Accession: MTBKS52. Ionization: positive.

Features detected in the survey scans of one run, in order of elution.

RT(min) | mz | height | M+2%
4.54 | 145.935 | 1.5e1 | -
4.54 | 112.017 | 1.2e1 | -
4.54 | 139.969 | 7.5e0 | -
4.55 | 879.135 | 2.0e0 | -
4.56 | 186.961 | 3.6e1 | -
4.56 | 102.015 | 5.1e0 | -
4.56 | 127.087 | 2.0e0 | -
4.57 | 609.192 | 2.8e1 | -
4.57 | 112.966 | 8.1e0 | -
4.57 | 147.047 | 7.3e0 | -
4.57 | 682.108 | 3.0e0 | -
4.58 | 130.013 | 8.2e0 | -
4.58 | 391.288 | 4.1e0 | -
4.58 | 879.135 | 2.0e0 | -
4.58 | 788.224 | 3.0e1 | -
4.58 | 111.520 | 8.1e0 | -
4.58 | 435.133 | 6.1e0 | -
4.59 | 101.510 | 2.0e0 | -
4.60 | 625.180 | 3.2e1 | -
4.60 | 143.122 | 1.1e1 | -
4.60 | 117.934 | 7.1e0 | -
4.60 | 610.169 | 4.1e0 | -
4.61 | 130.973 | 3.6e1 | -
4.61 | 100.512 | 1.5e1 | -
4.61 | 107.076 | 4.1e0 | -
4.62 | 356.233 | 2.1e1 | -
4.62 | 158.006 | 1.8e1 | -
4.62 | 159.966 | 1.6e1 | -
4.63 | 611.177 | 1.6e1 | -
4.63 | 370.255 | 1.8e1 | -
4.64 | 342.152 | 1.9e1 | -
4.64 | 343.147 | 9.1e0 | -
4.64 | 124.964 | 3.0e0 | -
4.65 | 137.063 | 2.3e1 | -
4.66 | 102.090 | 6.2e0 | -
4.67 | 788.221 | 2.1e1 | -
4.67 | 100.510 | 1.1e1 | -
4.67 | 148.044 | 6.1e0 | -
4.68 | 149.958 | 6.1e0 | -
4.69 | 331.164 | 3.8e1 | -
4.69 | 360.157 | 1.1e1 | -
4.69 | 127.969 | 4.5e0 | -
4.70 | 112.018 | 1.9e1 | -
4.70 | 391.284 | 6.1e0 | -
4.71 | 110.016 | 1.3e1 | -
4.72 | 186.957 | 2.6e1 | -
4.72 | 102.016 | 5.6e0 | -
4.73 | 450.125 | 3.0e1 | -
4.74 | 451.166 | 9.2e0 | -
4.74 | 439.005 | 3.0e0 | -
4.74 | 116.976 | 3.0e0 | -
4.74 | 114.977 | 9.1e0 | -
4.74 | 908.261 | 5.1e0 | -
4.75 | 143.961 | 9.1e0 | -
4.76 | 480.126 | 1.9e1 | -
4.76 | 801.261 | 1.9e1 | -
4.76 | 110.020 | 1.5e1 | -
4.76 | 117.955 | 5.4e0 | -
4.77 | 757.222 | 5.6e0 | -
4.77 | 200.000 | 2.0e0 | -
4.79 | 819.185 | 3.0e0 | -
4.80 | 114.971 | 8.1e0 | -
4.80 | 624.300 | 7.1e0 | -
4.80 | 141.007 | 3.0e0 | -
4.81 | 595.180 | 3.2e1 | -
4.83 | 112.965 | 7.1e0 | -
4.85 | 823.232 | 2.9e1 | -
4.85 | 147.050 | 2.6e1 | -
4.85 | 1624.370 | 2.1e1 | -
4.85 | 800.227 | 2.0e1 | -
4.85 | 815.202 | 2.3e1 | -
4.85 | 1571.447 | 1.8e1 | -
4.86 | 793.194 | 3.8e1 | -
4.86 | 827.156 | 2.7e1 | -
4.86 | 797.680 | 2.5e1 | -
4.86 | 186.961 | 2.5e1 | -
4.86 | 413.074 | 2.3e1 | -
4.86 | 169.983 | 9.2e0 | -
4.86 | 859.145 | 5.1e0 | -
4.87 | 785.211 | 2.2e1 | -
4.87 | 405.080 | 1.4e1 | -
4.87 | 1210.246 | 6.1e0 | -
4.87 | 159.967 | 6.1e0 | -
4.89 | 158.008 | 1.6e1 | -
4.89 | 139.985 | 8.1e0 | -
4.89 | 348.092 | 7.9e0 | -
4.89 | 149.956 | 6.1e0 | -
4.90 | 116.980 | 4.1e0 | -
4.90 | 577.164 | 2.4e1 | -
4.90 | 386.130 | 9.1e0 | -
4.90 | 451.169 | 3.0e0 | -
4.91 | 141.963 | 3.2e1 | -
4.91 | 509.139 | 2.1e1 | -
4.92 | 677.205 | 1.2e1 | -
4.93 | 143.963 | 9.1e0 | -
4.95 | 158.004 | 1.9e1 | -
4.96 | 172.003 | 9.1e0 | -
4.96 | 141.966 | 3.9e1 | -
4.96 | 567.183 | 1.7e1 | -
4.96 | 355.129 | 1.6e1 | -
